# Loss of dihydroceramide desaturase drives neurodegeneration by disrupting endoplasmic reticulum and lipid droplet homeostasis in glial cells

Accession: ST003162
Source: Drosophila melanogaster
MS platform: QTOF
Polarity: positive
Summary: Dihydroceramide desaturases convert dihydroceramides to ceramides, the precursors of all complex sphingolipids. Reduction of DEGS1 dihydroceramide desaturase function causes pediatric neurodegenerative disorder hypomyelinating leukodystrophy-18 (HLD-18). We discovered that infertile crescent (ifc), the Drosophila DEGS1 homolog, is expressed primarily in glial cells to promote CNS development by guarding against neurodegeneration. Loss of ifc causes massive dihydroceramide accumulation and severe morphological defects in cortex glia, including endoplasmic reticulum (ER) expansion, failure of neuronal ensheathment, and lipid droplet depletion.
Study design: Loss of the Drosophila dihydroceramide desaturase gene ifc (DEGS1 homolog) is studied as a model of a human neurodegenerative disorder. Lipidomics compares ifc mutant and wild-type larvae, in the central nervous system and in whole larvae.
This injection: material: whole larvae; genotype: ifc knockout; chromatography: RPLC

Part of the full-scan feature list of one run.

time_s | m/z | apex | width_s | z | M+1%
1210 | 441.298 | 2.7e3 | 259 | - | -
1210 | 654.566 | 8.5e3 | 6 | 1 | 44
1210 | 659.521 | 5.8e3 | 6 | 1 | 45
1210 | 675.496 | 3.9e3 | 6 | 1 | 57
1210 | 738.660 | 1.6e3 | 5 | - | -
1210 | 792.671 | 1.4e3 | 10 | 1 | 63
1213 | 797.626 | 1.6e3 | 9 | - | -
1214 | 129.102 | 1.5e3 | 126 | - | -
1217 | 784.666 | 1.3e3 | 11 | - | -
1217 | 302.306 | 1.4e3 | 5 | - | -
1219 | 635.500 | 2.9e3 | 7 | 1 | 44
1219 | 614.571 | 2.4e3 | 6 | - | -
1220 | 619.527 | 6.9e3 | 7 | 1 | 42
1220 | 579.534 | 1.5e3 | 6 | - | -
1221 | 217.105 | 1.4e3 | 6 | - | -
1223 | 645.542 | 1.6e3 | 5 | - | -
1224 | 758.221 | 5.0e3 | 6 | 1 | 70
1227 | 624.630 | 4.9e3 | 10 | 1 | 57
1228 | 698.254 | 1.6e3 | 5 | 1 | 66
1229 | 516.332 | 1.4e3 | 2 | - | -
1232 | 261.131 | 1.3e3 | 18 | - | -
1233 | 945.808 | 1.8e3 | 6 | 1 | 65
1235 | 661.537 | 2.3e3 | 10 | 1 | 53
1235 | 677.511 | 1.4e3 | 13 | - | -
1236 | 657.586 | 1.7e3 | 8 | - | -
1238 | 504.353 | 1.3e3 | 224 | - | -
1241 | 760.863 | 1.8e3 | 7 | - | -
1242 | 761.865 | 1.3e3 | 5 | - | -
1249 | 682.598 | 3.3e3 | 10 | - | -
1250 | 703.526 | 1.8e3 | 11 | - | -
1250 | 683.601 | 1.4e3 | 18 | - | -
1251 | 687.553 | 2.7e3 | 17 | 1 | 45
1251 | 744.592 | 4.5e3 | 6 | 1 | 62
1252 | 749.547 | 4.8e3 | 6 | - | -
1252 | 656.582 | 2.8e3 | 9 | 1 | 49
1252 | 727.566 | 1.5e3 | 7 | - | -
1252 | 765.522 | 2.2e3 | 6 | 1 | 69
1252 | 677.511 | 1.3e3 | 6 | - | -
1252 | 728.572 | 1.2e3 | 4 | - | -
1255 | 713.569 | 3.6e3 | 17 | 1 | 58
1255 | 729.544 | 2.3e3 | 12 | 1 | 70
1256 | 708.613 | 4.0e3 | 8 | 1 | 59
1257 | 114.091 | 1.2e3 | 20 | - | -
1259 | 149.023 | 1.2e3 | 85 | - | -
1259 | 551.388 | 7.6e3 | 11 | 1 | 54
1260 | 934.880 | 1.4e3 | 4 | 1 | 55
1260 | 123.089 | 2.4e3 | 48 | - | -
1260 | 735.632 | 1.4e3 | 16 | - | -
1261 | 739.584 | 1.9e3 | 16 | - | -
1262 | 607.566 | 1.7e3 | 6 | - | -
1263 | 647.560 | 6.2e3 | 7 | 1 | 50
1263 | 663.532 | 2.6e3 | 6 | 1 | 54
1264 | 832.240 | 2.4e3 | 6 | 1 | 76
1264 | 772.272 | 2.2e3 | 5 | 1 | 71
1264 | 642.602 | 1.7e3 | 6 | - | -
1266 | 734.630 | 2.3e3 | 18 | - | -
1268 | 755.560 | 1.4e3 | 13 | - | -
1272 | 788.894 | 5.8e3 | 7 | 1 | 59
1273 | 274.156 | 1.3e3 | 46 | - | -
1274 | 737.563 | 1.8e3 | 9 | 1 | 52
1276 | 768.706 | 2.1e3 | 5 | 1 | 45
1276 | 754.692 | 1.9e3 | 5 | - | -
1277 | 689.569 | 5.3e3 | 6 | 1 | 41
1277 | 706.546 | 1.4e3 | 5 | - | -
1277 | 296.258 | 1.2e3 | 7 | - | -
1277 | 684.614 | 6.3e3 | 6 | 1 | 45
1278 | 786.700 | 1.8e3 | 8 | 1 | 53
1278 | 800.716 | 3.2e3 | 7 | 1 | 57
1278 | 705.542 | 2.8e3 | 6 | - | -
1278 | 721.578 | 2.4e3 | 7 | 1 | 68
1279 | 699.595 | 2.4e3 | 8 | 1 | 52
1281 | 731.559 | 4.4e3 | 13 | 1 | 56
1281 | 715.584 | 8.2e3 | 13 | 1 | 52
1282 | 794.722 | 2.9e3 | 13 | 1 | 63
1282 | 780.707 | 2.2e3 | 13 | 1 | 53
1287 | 129.102 | 1.3e3 | 50 | - | -
1289 | 712.636 | 1.6e3 | 14 | - | -
1292 | 807.726 | 1.3e3 | 12 | - | -
1292 | 763.662 | 2.7e3 | 13 | 1 | 45
1292 | 123.089 | 1.9e3 | 7 | - | -
1293 | 757.574 | 4.9e3 | 13 | 1 | 59
1293 | 82.913 | 1.3e3 | 8 | - | -
1294 | 820.738 | 2.7e3 | 15 | 1 | 63
1294 | 806.723 | 1.7e3 | 14 | - | -
1295 | 230.064 | 1.5e3 | 68 | - | -
1295 | 847.292 | 1.9e3 | 6 | - | -
1295 | 848.291 | 1.8e3 | 5 | 1 | 57
1296 | 767.614 | 3.9e3 | 16 | 1 | 62
1296 | 846.292 | 2.2e3 | 6 | - | -
1297 | 762.660 | 4.7e3 | 14 | - | -
1297 | 783.590 | 2.5e3 | 11 | 1 | 50
1297 | 906.259 | 1.4e3 | 6 | 1 | 79
1298 | 846.754 | 1.4e3 | 15 | - | -
1299 | 724.644 | 1.5e3 | 12 | 1 | 60
1302 | 92.012 | 1.4e3 | 17 | - | -
1303 | 217.105 | 1.3e3 | 7 | - | -
1304 | 750.660 | 1.4e3 | 11 | - | -
1306 | 271.116 | 1.3e3 | 7 | - | -
1306 | 226.213 | 1.2e3 | 21 | - | -
1306 | 729.600 | 1.6e3 | 13 | - | -
1307 | 92.012 | 1.2e3 | 5 | - | -
1308 | 755.616 | 1.3e3 | 10 | - | -
1310 | 216.923 | 1.9e3 | 160 | - | -
1312 | 109.075 | 1.3e3 | 22 | - | -
1313 | 783.726 | 1.5e3 | 5 | - | -
1313 | 733.573 | 3.9e3 | 6 | 1 | 46
1314 | 717.600 | 8.1e3 | 6 | 1 | 48
1314 | 796.738 | 3.6e3 | 6 | 1 | 58
1314 | 782.722 | 2.3e3 | 5 | - | -
1315 | 740.667 | 3.1e3 | 7 | - | -
1316 | 759.589 | 8.7e3 | 6 | 1 | 48
1316 | 822.754 | 6.9e3 | 6 | 1 | 56
1316 | 779.687 | 1.8e3 | 7 | 1 | 69
1316 | 82.913 | 1.3e3 | 16 | - | -
1316 | 808.738 | 4.4e3 | 6 | 1 | 66
1317 | 794.722 | 1.9e3 | 6 | 1 | 56
1317 | 96.068 | 1.2e3 | 14 | - | -
1317 | 820.739 | 1.8e3 | 7 | - | -
1318 | 806.712 | 1.5e3 | 12 | - | -
1319 | 785.605 | 7.8e3 | 7 | 1 | 59
1319 | 848.770 | 6.0e3 | 7 | 1 | 61
1319 | 834.754 | 3.8e3 | 12 | 1 | 65
1320 | 805.703 | 1.7e3 | 8 | - | -
1321 | 790.691 | 6.8e3 | 12 | 1 | 67
1321 | 920.311 | 2.7e3 | 5 | 1 | 81
1322 | 811.621 | 3.3e3 | 11 | - | -
1322 | 795.647 | 5.3e3 | 12 | 1 | 57
1323 | 874.785 | 2.0e3 | 12 | 1 | 64
1323 | 792.695 | 1.8e3 | 13 | - | -
1323 | 860.768 | 1.2e3 | 12 | - | -
1324 | 812.624 | 2.0e3 | 11 | - | -
1325 | 549.416 | 1.3e3 | 42 | - | -
1326 | 129.102 | 1.4e3 | 28 | - | -
1327 | 817.706 | 1.3e3 | 12 | - | -
1329 | 816.707 | 1.5e3 | 9 | - | -
1329 | 149.023 | 1.3e3 | 35 | - | -
1330 | 205.068 | 1.7e3 | 46 | - | -
1331 | 821.663 | 1.5e3 | 8 | 1 | 61
1332 | 757.631 | 1.7e3 | 10 | 1 | 56
1332 | 135.003 | 1.3e3 | 13 | - | -
1333 | 752.675 | 2.0e3 | 8 | 1 | 50
1333 | 778.691 | 1.3e3 | 13 | - | -
1337 | 123.089 | 2.3e3 | 42 | - | -
1338 | 261.131 | 1.2e3 | 20 | - | -
1341 | 252.229 | 1.4e3 | 22 | - | -
1341 | 875.695 | 1.4e3 | 18 | 1 | 53
1342 | 994.329 | 3.5e3 | 5 | 1 | 90
1343 | 123.089 | 2.1e3 | 36 | - | -
1344 | 811.757 | 1.3e3 | 6 | - | -
1345 | 1055.297 | 1.2e3 | 6 | - | -
1345 | 274.156 | 1.6e3 | 43 | - | -
1346 | 745.631 | 6.1e3 | 6 | 1 | 54
1346 | 824.769 | 3.0e3 | 8 | 1 | 63
1346 | 761.605 | 2.9e3 | 5 | 1 | 49
1346 | 787.621 | 7.4e3 | 6 | 1 | 58
1346 | 810.753 | 2.4e3 | 6 | - | -
1346 | 807.718 | 1.9e3 | 6 | - | -
1347 | 822.754 | 2.9e3 | 5 | 1 | 49
1347 | 808.731 | 1.7e3 | 6 | - | -
1347 | 836.769 | 5.8e3 | 6 | 1 | 67
1347 | 862.785 | 7.9e3 | 6 | 1 | 57
1348 | 834.746 | 2.4e3 | 6 | 1 | 50
1348 | 833.733 | 2.4e3 | 6 | - | -
1348 | 848.769 | 2.9e3 | 6 | 1 | 63
1349 | 839.652 | 5.5e3 | 6 | 1 | 56
1350 | 902.817 | 5.3e3 | 6 | 1 | 59
1350 | 888.801 | 3.6e3 | 6 | 1 | 73
1350 | 874.784 | 1.8e3 | 5 | - | -
1351 | 860.760 | 1.4e3 | 6 | - | -
1351 | 859.749 | 1.4e3 | 6 | - | -
1353 | 845.737 | 2.3e3 | 10 | 1 | 57
1354 | 849.694 | 2.2e3 | 7 | 1 | 79
1354 | 109.076 | 1.6e3 | 21 | - | -
1355 | 844.738 | 2.9e3 | 7 | - | -
1355 | 364.234 | 1.5e3 | 209 | - | -
1359 | 759.647 | 1.6e3 | 11 | - | -
1359 | 1068.348 | 3.5e3 | 5 | 1 | 99
1359 | 754.691 | 2.7e3 | 9 | 1 | 49
1361 | 980.863 | 1.6e3 | 6 | 1 | 71
1362 | 896.770 | 6.3e3 | 6 | 1 | 59
1362 | 901.725 | 3.7e3 | 6 | 1 | 63
1362 | 917.699 | 1.9e3 | 6 | 1 | 65
1362 | 1129.315 | 1.7e3 | 10 | - | -
1363 | 780.707 | 3.1e3 | 9 | 1 | 58
1363 | 349.215 | 2.5e3 | 27 | - | -
1363 | 785.663 | 2.1e3 | 10 | 1 | 59
1363 | 1128.314 | 1.3e3 | 10 | - | -
1364 | 919.702 | 1.4e3 | 8 | 1 | 61
1364 | 904.728 | 1.4e3 | 12 | - | -
1364 | 1130.314 | 1.5e3 | 9 | 1 | 68
1365 | 982.863 | 1.5e3 | 10 | - | -
1365 | 898.773 | 2.9e3 | 13 | - | -
1366 | 903.728 | 2.6e3 | 12 | - | -
1368 | 811.679 | 1.5e3 | 13 | - | -
1369 | 806.723 | 2.3e3 | 12 | 1 | 66
1369 | 700.627 | 1.3e3 | 4 | - | -
1371 | 789.635 | 2.2e3 | 6 | 1 | 46
1371 | 853.803 | 1.8e3 | 8 | - | -
1372 | 768.707 | 8.2e3 | 7 | 1 | 61
1372 | 850.784 | 2.3e3 | 7 | 1 | 64
